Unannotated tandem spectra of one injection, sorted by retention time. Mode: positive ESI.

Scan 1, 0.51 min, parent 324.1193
<peak mz="120.082" i="6"/>;
<peak mz="147.069" i="7"/>;
<peak mz="149.059" i="14"/>;
<peak mz="150.066" i="10"/>;
<peak mz="158.063" i="9"/>;
<peak mz="184.074" i="20"/>;
<peak mz="192.077" i="100"/>;
<peak mz="193.080" i="9"/>;
<peak mz="322.140" i="10"/>;
<peak mz="324.119" i="11"/>

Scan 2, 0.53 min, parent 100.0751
<peak mz="98.984" i="12"/>;
<peak mz="99.045" i="9"/>;
<peak mz="99.082" i="1"/>;
<peak mz="100.076" i="100"/>

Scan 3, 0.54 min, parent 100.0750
<peak mz="80.975" i="2"/>;
<peak mz="97.005" i="2"/>;
<peak mz="97.022" i="3"/>;
<peak mz="100.076" i="100"/>

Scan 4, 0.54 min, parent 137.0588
<peak mz="96.022" i="5"/>;
<peak mz="107.025" i="4"/>;
<peak mz="107.044" i="9"/>;
<peak mz="108.060" i="4"/>;
<peak mz="111.006" i="5"/>;
<peak mz="112.086" i="3"/>;
<peak mz="120.047" i="4"/>;
<peak mz="122.033" i="4"/>;
<peak mz="125.036" i="6"/>;
<peak mz="137.059" i="100"/>

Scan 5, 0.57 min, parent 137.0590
<peak mz="94.037" i="6"/>;
<peak mz="109.063" i="9"/>;
<peak mz="111.006" i="5"/>;
<peak mz="114.017" i="6"/>;
<peak mz="114.098" i="5"/>;
<peak mz="118.923" i="9"/>;
<peak mz="122.035" i="9"/>;
<peak mz="125.034" i="6"/>;
<peak mz="126.045" i="18"/>;
<peak mz="137.059" i="100"/>

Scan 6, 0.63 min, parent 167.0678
<peak mz="84.958" i="11"/>;
<peak mz="105.068" i="7"/>;
<peak mz="108.036" i="7"/>;
<peak mz="109.066" i="14"/>;
<peak mz="111.072" i="7"/>;
<peak mz="120.083" i="16"/>;
<peak mz="121.101" i="11"/>;
<peak mz="149.059" i="9"/>;
<peak mz="151.039" i="10"/>;
<peak mz="167.069" i="100"/>

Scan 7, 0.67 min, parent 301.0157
<peak mz="185.082" i="27"/>;
<peak mz="186.089" i="40"/>;
<peak mz="187.096" i="5"/>;
<peak mz="204.031" i="10"/>;
<peak mz="219.043" i="6"/>;
<peak mz="221.060" i="100"/>;
<peak mz="222.060" i="19"/>;
<peak mz="223.056" i="22"/>;
<peak mz="301.015" i="18"/>

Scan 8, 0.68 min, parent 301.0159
<peak mz="185.083" i="20"/>;
<peak mz="186.089" i="43"/>;
<peak mz="187.090" i="3"/>;
<peak mz="204.033" i="6"/>;
<peak mz="219.042" i="3"/>;
<peak mz="221.058" i="100"/>;
<peak mz="222.061" i="15"/>;
<peak mz="223.057" i="17"/>;
<peak mz="301.017" i="13"/>

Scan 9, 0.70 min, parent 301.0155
<peak mz="185.083" i="16"/>;
<peak mz="186.089" i="43"/>;
<peak mz="187.091" i="5"/>;
<peak mz="204.032" i="7"/>;
<peak mz="219.044" i="4"/>;
<peak mz="221.058" i="100"/>;
<peak mz="222.062" i="12"/>;
<peak mz="223.057" i="16"/>;
<peak mz="301.014" i="17"/>

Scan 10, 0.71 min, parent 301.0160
<peak mz="184.075" i="4"/>;
<peak mz="185.081" i="18"/>;
<peak mz="186.090" i="30"/>;
<peak mz="204.033" i="6"/>;
<peak mz="221.059" i="100"/>;
<peak mz="222.063" i="11"/>;
<peak mz="223.054" i="16"/>;
<peak mz="301.014" i="17"/>

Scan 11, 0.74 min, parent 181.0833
<peak mz="95.048" i="11"/>;
<peak mz="128.018" i="8"/>;
<peak mz="135.080" i="9"/>;
<peak mz="137.058" i="13"/>;
<peak mz="162.006" i="8"/>;
<peak mz="162.056" i="14"/>;
<peak mz="162.081" i="10"/>;
<peak mz="164.106" i="9"/>;
<peak mz="165.116" i="8"/>;
<peak mz="181.085" i="100"/>

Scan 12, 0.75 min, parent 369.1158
<peak mz="110.066" i="5"/>;
<peak mz="153.092" i="8"/>;
<peak mz="181.083" i="13"/>;
<peak mz="211.093" i="6"/>;
<peak mz="224.027" i="6"/>;
<peak mz="224.079" i="6"/>;
<peak mz="225.112" i="5"/>;
<peak mz="241.167" i="5"/>;
<peak mz="345.699" i="5"/>;
<peak mz="369.115" i="100"/>

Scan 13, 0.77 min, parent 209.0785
<peak mz="86.032" i="6"/>;
<peak mz="119.038" i="4"/>;
<peak mz="125.036" i="4"/>;
<peak mz="133.007" i="6"/>;
<peak mz="141.052" i="6"/>;
<peak mz="156.109" i="6"/>;
<peak mz="160.047" i="6"/>;
<peak mz="190.045" i="7"/>;
<peak mz="192.119" i="6"/>;
<peak mz="209.079" i="100"/>

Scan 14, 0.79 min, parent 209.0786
<peak mz="134.071" i="6"/>;
<peak mz="148.123" i="7"/>;
<peak mz="159.051" i="8"/>;
<peak mz="160.041" i="7"/>;
<peak mz="163.120" i="6"/>;
<peak mz="185.019" i="8"/>;
<peak mz="192.070" i="7"/>;
<peak mz="198.076" i="7"/>;
<peak mz="199.044" i="6"/>;
<peak mz="209.080" i="100"/>

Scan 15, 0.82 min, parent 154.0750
<peak mz="95.047" i="6"/>;
<peak mz="105.038" i="28"/>;
<peak mz="109.024" i="5"/>;
<peak mz="122.032" i="10"/>;
<peak mz="135.104" i="6"/>;
<peak mz="136.102" i="27"/>;
<peak mz="137.056" i="8"/>;
<peak mz="140.039" i="11"/>;
<peak mz="147.031" i="5"/>;
<peak mz="154.075" i="100"/>

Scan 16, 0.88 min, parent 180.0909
<peak mz="100.034" i="4"/>;
<peak mz="108.998" i="5"/>;
<peak mz="125.098" i="4"/>;
<peak mz="135.058" i="5"/>;
<peak mz="144.061" i="5"/>;
<peak mz="162.082" i="24"/>;
<peak mz="166.065" i="4"/>;
<peak mz="171.086" i="100"/>;
<peak mz="172.089" i="4"/>;
<peak mz="180.090" i="25"/>

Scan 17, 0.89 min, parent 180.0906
<peak mz="100.033" i="8"/>;
<peak mz="125.094" i="5"/>;
<peak mz="135.057" i="10"/>;
<peak mz="143.103" i="7"/>;
<peak mz="149.059" i="4"/>;
<peak mz="152.074" i="4"/>;
<peak mz="162.081" i="26"/>;
<peak mz="164.075" i="4"/>;
<peak mz="171.086" i="100"/>;
<peak mz="180.091" i="21"/>

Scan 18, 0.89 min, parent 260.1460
<peak mz="143.109" i="4"/>;
<peak mz="162.080" i="24"/>;
<peak mz="171.086" i="65"/>;
<peak mz="180.091" i="100"/>;
<peak mz="181.053" i="8"/>;
<peak mz="181.089" i="6"/>;
<peak mz="199.063" i="4"/>;
<peak mz="217.075" i="6"/>;
<peak mz="243.022" i="3"/>

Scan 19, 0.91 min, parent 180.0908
<peak mz="97.001" i="3"/>;
<peak mz="107.085" i="4"/>;
<peak mz="125.096" i="5"/>;
<peak mz="127.003" i="5"/>;
<peak mz="143.050" i="3"/>;
<peak mz="143.090" i="5"/>;
<peak mz="162.077" i="22"/>;
<peak mz="171.085" i="100"/>;
<peak mz="180.093" i="43"/>

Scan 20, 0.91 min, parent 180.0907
<peak mz="107.082" i="3"/>;
<peak mz="125.096" i="3"/>;
<peak mz="137.028" i="3"/>;
<peak mz="143.105" i="4"/>;
<peak mz="162.079" i="24"/>;
<peak mz="171.084" i="100"/>;
<peak mz="180.090" i="45"/>

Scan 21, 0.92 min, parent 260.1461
<peak mz="125.095" i="14"/>;
<peak mz="143.106" i="32"/>;
<peak mz="153.075" i="6"/>;
<peak mz="162.081" i="17"/>;
<peak mz="171.086" i="56"/>;
<peak mz="180.091" i="100"/>;
<peak mz="181.052" i="14"/>;
<peak mz="199.064" i="13"/>;
<peak mz="217.076" i="10"/>;
<peak mz="235.080" i="6"/>

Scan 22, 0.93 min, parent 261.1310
<peak mz="125.095" i="6"/>;
<peak mz="151.073" i="9"/>;
<peak mz="161.951" i="7"/>;
<peak mz="162.083" i="12"/>;
<peak mz="167.079" i="7"/>;
<peak mz="171.086" i="92"/>;
<peak mz="180.090" i="89"/>;
<peak mz="199.067" i="10"/>;
<peak mz="218.090" i="8"/>;
<peak mz="261.134" i="100"/>

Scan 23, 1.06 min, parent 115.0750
<peak mz="79.055" i="5"/>;
<peak mz="96.081" i="7"/>;
<peak mz="97.066" i="43"/>;
<peak mz="98.066" i="7"/>;
<peak mz="115.076" i="100"/>

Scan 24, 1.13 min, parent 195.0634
<peak mz="97.999" i="8"/>;
<peak mz="126.042" i="7"/>;
<peak mz="135.041" i="12"/>;
<peak mz="152.904" i="7"/>;
<peak mz="154.047" i="10"/>;
<peak mz="159.073" i="9"/>;
<peak mz="160.069" i="9"/>;
<peak mz="175.914" i="10"/>;
<peak mz="183.073" i="9"/>;
<peak mz="195.061" i="100"/>

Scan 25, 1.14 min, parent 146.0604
<peak mz="81.072" i="7"/>;
<peak mz="84.003" i="9"/>;
<peak mz="93.067" i="9"/>;
<peak mz="100.080" i="8"/>;
<peak mz="114.015" i="5"/>;
<peak mz="117.070" i="8"/>;
<peak mz="123.019" i="17"/>;
<peak mz="131.047" i="5"/>;
<peak mz="133.033" i="8"/>;
<peak mz="146.061" i="100"/>

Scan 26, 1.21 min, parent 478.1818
<peak mz="151.037" i="10"/>;
<peak mz="159.076" i="33"/>;
<peak mz="160.077" i="5"/>;
<peak mz="176.102" i="100"/>;
<peak mz="186.083" i="4"/>;
<peak mz="217.157" i="4"/>;
<peak mz="239.097" i="5"/>;
<peak mz="283.149" i="9"/>;
<peak mz="303.089" i="11"/>;
<peak mz="304.089" i="9"/>

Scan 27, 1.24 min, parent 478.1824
<peak mz="113.068" i="12"/>;
<peak mz="151.036" i="10"/>;
<peak mz="159.075" i="58"/>;
<peak mz="176.102" i="100"/>;
<peak mz="181.055" i="8"/>;
<peak mz="297.121" i="9"/>;
<peak mz="303.088" i="13"/>;
<peak mz="475.083" i="8"/>;
<peak mz="475.127" i="14"/>;
<peak mz="476.125" i="8"/>

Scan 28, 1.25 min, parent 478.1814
<peak mz="113.072" i="8"/>;
<peak mz="147.045" i="6"/>;
<peak mz="151.039" i="7"/>;
<peak mz="159.077" i="65"/>;
<peak mz="176.102" i="100"/>;
<peak mz="205.082" i="8"/>;
<peak mz="267.124" i="7"/>;
<peak mz="297.145" i="6"/>;
<peak mz="304.092" i="7"/>;
<peak mz="475.120" i="12"/>

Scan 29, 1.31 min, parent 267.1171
<peak mz="119.080" i="67"/>;
<peak mz="145.996" i="67"/>;
<peak mz="176.117" i="67"/>;
<peak mz="183.037" i="88"/>;
<peak mz="186.053" i="79"/>;
<peak mz="192.066" i="100"/>;
<peak mz="207.097" i="71"/>;
<peak mz="233.079" i="74"/>;
<peak mz="249.177" i="67"/>;
<peak mz="265.104" i="83"/>

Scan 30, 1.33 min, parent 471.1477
<peak mz="215.139" i="15"/>;
<peak mz="225.110" i="24"/>;
<peak mz="253.108" i="17"/>;
<peak mz="267.123" i="44"/>;
<peak mz="267.157" i="13"/>;
<peak mz="269.101" i="28"/>;
<peak mz="269.131" i="35"/>;
<peak mz="273.073" i="14"/>;
<peak mz="329.067" i="13"/>;
<peak mz="471.149" i="100"/>
